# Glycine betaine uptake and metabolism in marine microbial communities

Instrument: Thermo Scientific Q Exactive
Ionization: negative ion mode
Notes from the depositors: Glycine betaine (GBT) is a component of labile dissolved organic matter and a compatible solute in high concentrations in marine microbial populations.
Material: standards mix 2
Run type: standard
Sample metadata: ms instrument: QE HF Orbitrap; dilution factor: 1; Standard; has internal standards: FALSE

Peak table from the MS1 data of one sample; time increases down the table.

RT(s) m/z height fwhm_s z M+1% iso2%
693 194.905 2.2e5 15 - - -
693 186.078 2.0e5 7 - - -
693 293.176 1.8e5 19 - - -
693 97.040 1.0e5 12 - - -
693 109.040 8.5e5 11 - - -
693 145.051 6.1e5 7 - - -
693 171.067 3.9e5 8 - - -
693 131.035 3.4e5 9 - - -
693 134.035 3.0e5 6 - - -
693 130.040 2.9e5 10 - - -
693 118.040 2.4e5 12 - - -
693 124.050 1.3e5 8 - - -
694 110.035 9.6e4 6 - - -
695 92.049 1.7e5 54 - - -
696 61.003 2.9e5 20 - - -
696 139.025 1.8e5 16 - - -
696 95.024 1.5e5 15 - - -
696 246.930 1.3e5 7 - - -
696 122.966 1.0e5 8 - - -
697 175.061 2.2e5 21 - - -
698 140.018 2.5e5 16 - - -
698 132.983 1.9e5 18 - - -
698 156.942 1.4e5 14 - - -
700 74.023 1.9e5 32 - - -
700 112.984 1.7e5 25 - - -
701 111.055 1.9e5 8 - - -
702 96.959 1.2e5 8 - - -
703 227.872 2.1e5 22 - - -
705 60.869 6.8e5 11 - - -
705 61.036 3.2e5 28 - - -
705 227.868 2.3e5 29 - - -
706 540.054 4.2e5 12 - - -
706 61.027 3.6e5 32 - - -
706 135.944 1.1e5 8 - - -
706 96.008 9.3e4 9 - - -
707 96.969 1.8e5 6 - - -
707 72.008 1.5e5 20 - - -
708 87.019 1.7e5 97 - - -
708 560.876 1.4e5 20 - - -
709 105.935 3.4e5 5 - - -
709 110.035 1.5e5 7 - - -
710 247.081 2.1e5 22 - - -
712 145.051 4.8e5 17 - - -
712 121.051 3.7e5 6 - - -
712 159.067 3.2e5 18 - - -
712 112.998 2.2e5 27 - - -
712 111.055 1.7e5 13 - - -
712 177.077 1.6e5 9 - - -
713 74.023 1.7e5 7 - - -
713 103.998 1.3e5 8 - - -
714 60.957 2.9e5 14 - - -
715 227.872 2.2e5 5 - - -
716 147.029 2.1e5 34 - - -
716 85.028 1.3e5 37 - - -
717 123.901 1.4e5 21 - - -
718 156.998 3.3e5 14 - - -
719 60.870 5.4e5 8 - - -
719 139.000 3.7e5 14 - - -
719 133.051 1.9e5 9 - - -
719 110.035 1.6e5 8 - - -
719 788.931 1.5e5 16 - - -
719 169.992 1.4e5 17 - - -
719 121.040 1.2e5 7 - - -
719 189.979 1.7e5 19 - - -
719 117.042 1.5e5 14 - - -
719 99.019 1.3e5 13 - - -
720 116.995 1.6e5 11 - - -
720 788.895 1.4e5 15 - - -
720 137.035 1.3e5 12 - - -
722 172.976 2.3e5 17 - - -
722 68.013 2.3e5 4 - - -
722 80.011 2.0e5 34 - - -
722 72.008 1.4e5 14 - - -
722 196.991 1.2e5 6 - - -
723 87.019 1.4e5 20 - - -
724 580.047 1.2e5 8 - - -
724 96.976 1.2e5 15 - - -
725 61.005 2.6e5 7 - - -
726 278.529 2.4e5 6 - - -
727 559.068 3.6e5 12 1 39 -
728 560.876 1.6e5 7 - - -
728 116.933 1.0e5 14 - - -
729 60.870 6.4e5 6 - - -
729 156.942 1.3e5 26 - - -
729 134.046 9.3e4 8 - - -
730 112.998 1.6e5 57 - - -
730 103.998 1.2e5 10 - - -
731 72.992 1.0e5 10 - - -
732 237.124 1.6e5 19 - - -
733 171.138 1.5e5 29 - - -
733 122.035 1.4e5 8 - - -
734 60.957 3.1e5 26 - - -
734 628.055 2.4e5 11 - - -
735 61.017 8.3e5 10 - - -
735 61.027 3.7e5 15 - - -
736 109.040 8.6e5 5 - - -
736 145.051 5.9e5 8 - - -
736 124.051 1.7e5 13 - - -
736 111.055 1.4e5 8 - - -
736 162.067 1.4e5 6 - - -
736 138.019 1.3e5 26 - - -
736 177.078 1.1e5 9 - - -
737 132.056 7.0e5 7 - - -
737 157.051 2.7e5 16 - - -
737 130.040 2.4e5 10 - - -
737 186.078 2.3e5 31 - - -
738 78.958 1.8e5 15 - - -
739 194.905 1.5e5 23 - - -
741 96.968 4.2e5 18 - - -
741 168.990 2.3e5 14 - - -
741 103.002 2.1e5 21 - - -
741 129.091 1.4e5 36 - - -
743 60.870 7.9e5 12 - - -
743 72.992 1.4e5 8 - - -
744 60.978 2.8e5 24 - - -
744 75.993 1.9e5 76 - - -
744 92.049 1.8e5 128 - - -
744 148.961 1.4e5 20 - - -
745 131.035 5.8e5 8 - - -
745 171.067 5.2e5 8 - - -
745 120.056 5.1e5 7 - - -
745 105.045 4.1e5 19 - - -
745 118.040 3.7e5 9 - - -
745 133.051 3.7e5 14 - - -
745 150.066 3.1e5 8 - - -
745 114.019 1.9e5 55 - - -
745 162.066 1.8e5 12 - - -
745 190.073 1.7e5 9 - - -
745 115.003 1.3e5 9 - - -
745 180.957 2.2e5 34 - - -
745 132.983 1.9e5 28 - - -
747 111.055 2.4e5 15 - - -
747 124.051 2.2e5 18 - - -
747 97.040 1.7e5 10 - - -
747 123.901 9.5e4 13 - - -
747 100.039 9.1e4 16 - - -
747 61.017 7.9e5 12 - - -
747 237.124 1.9e5 11 - - -
748 61.004 3.1e5 16 - - -
748 227.868 2.1e5 26 - - -
749 133.013 3.5e5 26 - - -
749 61.027 3.1e5 52 - - -
751 82.029 4.2e5 13 - - -
751 138.066 2.0e5 12 - - -
751 99.019 1.5e5 29 - - -
753 205.159 2.1e5 77 - - -
754 243.049 1.5e5 23 - - -
755 71.013 2.9e5 25 - - -
755 141.001 9.4e4 10 - - -
755 148.961 9.2e4 6 - - -
756 161.045 6.1e5 27 - - -
756 187.950 5.0e5 20 - - -
756 291.109 2.9e5 11 - - -
757 60.957 2.8e5 47 - - -
757 221.066 2.2e5 20 - - -
757 560.876 8.6e4 5 - - -
758 226.927 1.7e5 16 - - -
758 187.946 1.5e5 14 - - -
758 171.138 1.4e5 29 - - -
758 61.009 1.4e5 11 - - -
758 363.079 1.3e5 16 - - -
758 85.028 1.1e5 5 - - -
760 131.035 4.6e5 4 - - -
760 190.940 2.5e5 18 - - -
760 189.078 2.4e5 13 - - -
760 227.871 2.0e5 9 - - -
760 189.947 1.9e5 16 - - -
760 179.056 1.8e5 33 - - -
761 114.925 2.0e5 19 - - -
761 61.010 1.7e5 7 - - -
761 343.114 1.3e5 14 - - -
762 363.091 1.6e5 13 - - -
762 63.999 1.3e5 6 - - -
763 152.966 2.1e5 19 - - -
763 138.066 1.6e5 12 - - -
764 529.064 1.9e5 7 - - -
764 89.023 1.8e5 56 - - -
764 60.974 1.7e5 19 - - -
764 149.046 1.2e5 10 - - -
765 151.973 1.6e5 20 - - -
765 72.008 1.6e5 37 - - -
766 135.944 1.3e5 22 - - -
766 145.051 7.0e5 8 - - -
766 91.029 6.8e5 4 - - -
766 92.024 4.6e5 7 - - -
766 148.051 3.6e5 11 - - -
766 96.056 1.2e5 7 - - -
767 65.013 5.8e5 9 - - -
767 136.051 4.8e5 10 - - -
767 82.040 3.7e5 8 - - -
767 81.045 3.3e5 5 - - -
767 122.035 3.1e5 8 - - -
767 175.062 2.9e5 12 - - -
767 65.997 2.2e5 8 - - -
767 108.019 2.2e5 14 - - -
767 177.077 2.1e5 11 - - -
767 96.008 1.3e5 8 - - -
769 129.091 1.6e5 38 - - -
770 227.870 2.1e5 33 - - -
771 221.060 6.8e5 18 - - -
771 229.012 5.9e5 19 - - -
771 243.049 1.4e5 8 - - -
772 138.019 1.5e5 7 - - -
773 404.105 3.7e5 18 - - -
773 96.976 1.1e5 11 - - -
773 172.957 1.1e5 7 - - -
774 141.000 9.9e4 7 - - -
774 195.051 8.9e4 12 - - -
775 61.036 3.1e5 53 - - -
775 227.867 2.1e5 16 - - -
775 346.056 1.0e5 12 - - -
776 80.011 1.6e5 193 - - -
779 246.930 1.3e5 10 - - -
780 194.905 1.6e5 20 - - -
781 60.870 6.2e5 7 - - -
781 60.978 2.2e5 19 - - -
781 114.935 1.9e5 15 - - -
782 293.176 1.0e5 10 - - -
782 85.028 9.0e4 9 - - -
783 61.017 6.4e5 4 - - -
783 105.935 1.7e5 35 - - -
783 72.008 1.1e5 7 - - -
784 282.020 6.3e5 12 - - -
784 172.957 1.9e5 7 - - -
784 90.009 1.8e5 13 - - -
784 146.071 1.4e5 15 - - -
784 168.981 1.3e5 9 - - -
785 587.029 2.0e5 5 - - -
786 92.024 7.5e5 4 - - -
786 148.051 7.4e5 4 - - -
786 60.869 6.7e5 6 - - -
786 82.029 6.5e5 4 - - -
786 136.051 6.2e5 10 - - -
786 68.013 6.1e5 13 - - -
786 65.013 6.0e5 17 - - -
786 122.035 5.7e5 9 - - -
786 163.062 5.7e5 12 - - -
786 171.067 5.3e5 7 - - -
786 105.045 5.0e5 11 - - -
786 134.035 4.8e5 7 - - -
786 150.066 4.7e5 12 - - -
786 131.035 4.7e5 10 - - -
786 123.055 4.4e5 5 - - -
786 186.078 4.1e5 10 - - -
786 118.040 3.5e5 10 - - -
786 159.067 3.5e5 12 - - -
786 110.035 3.5e5 10 - - -
786 138.066 3.4e5 5 - - -
786 175.062 3.1e5 11 - - -
786 124.051 3.0e5 10 - - -
786 111.055 2.7e5 12 - - -
786 107.024 2.7e5 12 - - -
786 162.067 2.6e5 15 - - -
786 108.019 2.6e5 14 - - -
786 177.078 2.4e5 11 - - -
786 125.035 2.2e5 9 - - -
786 121.040 1.9e5 12 - - -
786 93.008 1.8e5 10 - - -
786 114.019 1.8e5 51 - - -
786 173.082 1.7e5 10 - - -
786 111.019 1.7e5 20 - - -
786 137.035 1.6e5 7 - - -
786 202.073 1.4e5 11 - - -
786 172.062 1.3e5 10 - - -
786 116.024 1.2e5 10 - - -
786 139.050 1.2e5 9 - - -
787 566.051 5.0e5 12 1 32 -
788 426.023 3.0e5 15 - - -
788 97.040 1.9e5 10 - - -
788 61.009 1.6e5 4 - - -
789 130.040 3.3e5 8 - - -
789 96.969 1.4e5 28 - - -
789 195.051 1.1e5 8 - - -
790 123.901 1.5e5 50 - - -
790 72.008 1.4e5 14 - - -
790 115.003 1.2e5 9 - - -
790 85.028 1.1e5 7 - - -
791 132.983 2.0e5 42 - - -
792 156.942 1.6e5 20 - - -
792 134.046 1.2e5 13 - - -
792 128.034 8.1e4 4 - - -
793 60.870 6.4e5 8 - - -
793 120.056 4.7e5 13 - - -
793 82.040 3.9e5 19 - - -
793 72.992 1.8e5 52 - - -
794 60.978 2.8e5 29 - - -
794 246.930 1.3e5 11 - - -
795 180.957 2.9e5 14 - - -
795 61.005 2.0e5 13 - - -
795 238.948 1.2e5 14 - - -
796 87.044 3.4e5 91 - - -
799 61.027 2.4e5 15 - - -
799 214.081 1.9e5 23 - - -
799 560.876 1.1e5 10 - - -
800 237.124 1.6e5 32 - - -
800 116.933 9.1e4 6 - - -
801 121.051 3.5e5 9 - - -
801 114.935 2.3e5 19 - - -
801 148.961 1.5e5 37 - - -
801 346.056 9.4e4 15 - - -
802 118.040 4.4e5 12 - - -
802 122.035 4.0e5 6 - - -
802 171.067 3.7e5 8 - - -
802 107.043 2.6e5 11 - - -
802 90.009 2.4e5 9 - - -
802 177.078 1.9e5 18 - - -
802 198.078 1.8e5 23 - - -
802 160.051 1.1e5 8 - - -
803 133.013 1.4e5 8 - - -
804 60.870 6.1e5 7 - - -
806 202.073 1.8e5 8 - - -
806 213.073 1.7e5 13 - - -
806 96.975 1.4e5 22 - - -
806 133.040 1.2e5 11 - - -
807 79.956 3.8e5 20 - - -
809 60.957 3.1e5 56 - - -
809 124.051 1.7e5 16 - - -
809 144.056 1.6e5 11 - - -
809 149.046 1.1e5 13 - - -
809 190.073 1.0e5 10 - - -
810 134.035 3.7e5 19 - - -
810 129.091 1.7e5 51 - - -
810 138.066 1.2e5 13 - - -
810 121.040 1.2e5 13 - - -
810 160.952 1.1e5 14 - - -
811 136.939 3.3e5 29 - - -
811 194.905 1.1e5 19 - - -
812 95.979 1.8e5 61 - - -
812 100.039 1.5e5 43 - - -
813 72.008 1.6e5 14 - - -
813 137.035 1.3e5 10 - - -
814 118.941 4.2e5 34 - - -
814 135.944 1.5e5 42 - - -
814 85.028 1.2e5 9 - - -
816 88.003 1.5e5 22 - - -
817 98.955 4.6e5 15 - - -
817 227.872 2.4e5 7 - - -
817 216.897 1.1e5 16 - - -
817 238.879 9.6e4 13 - - -
819 60.979 2.0e5 36 - - -
819 176.932 2.0e5 28 - - -
819 107.024 1.9e5 16 - - -
819 149.008 1.6e5 41 - - -
819 152.917 1.5e5 26 - - -
819 125.035 1.3e5 7 - - -
819 171.138 1.3e5 39 - - -
819 96.008 1.2e5 9 - - -
819 221.060 1.0e5 8 - - -
820 61.998 2.1e5 6 - - -
820 194.927 2.1e5 21 - - -
820 105.935 1.4e5 11 - - -
821 216.909 2.6e5 20 - - -
823 98.955 5.0e5 11 - - -
823 93.972 3.1e5 18 - - -
823 61.036 2.7e5 27 - - -
824 145.051 8.7e5 14 - - -
824 130.040 7.4e5 4 - - -
824 105.045 6.2e5 4 - - -
824 120.056 5.6e5 4 - - -
824 157.051 4.9e5 5 - - -
824 186.078 3.9e5 12 - - -
824 175.062 3.5e5 9 - - -
824 107.043 3.4e5 12 - - -
824 189.078 2.8e5 7 - - -
824 173.046 2.2e5 8 - - -
824 93.008 2.1e5 9 - - -
824 146.071 1.7e5 14 - - -
824 110.035 1.7e5 23 - - -
825 184.985 1.3e5 25 - - -
826 103.998 1.7e5 50 - - -
826 171.006 6.9e4 8 - - -
827 309.507 2.7e5 13 - - -
828 89.023 1.1e5 8 - - -
829 742.069 3.8e5 16 - - -
829 60.957 3.1e5 30 - - -
829 138.066 1.6e5 9 - - -
829 96.969 1.3e5 29 - - -
829 227.868 2.3e5 26 - - -
830 223.998 1.2e5 9 - - -
831 61.017 7.5e5 13 - - -
831 157.012 1.2e5 17 - - -
832 118.040 4.4e5 8 - - -
832 60.974 1.8e5 8 - - -
832 194.905 8.5e4 7 - - -
833 99.008 1.5e5 20 - - -
834 145.051 8.6e5 5 - - -
834 148.051 6.4e5 5 - - -
834 131.035 6.2e5 4 - - -
834 120.056 5.3e5 5 - - -
834 130.040 4.7e5 8 - - -
834 133.051 4.5e5 8 - - -
834 136.051 4.3e5 8 - - -
834 105.045 4.0e5 9 - - -
834 171.067 3.9e5 7 - - -
834 134.035 3.9e5 6 - - -
834 162.067 3.3e5 8 - - -
834 344.542 3.3e5 12 - - -
834 121.040 2.8e5 10 - - -
834 203.056 1.8e5 14 - - -
834 187.062 1.8e5 7 - - -
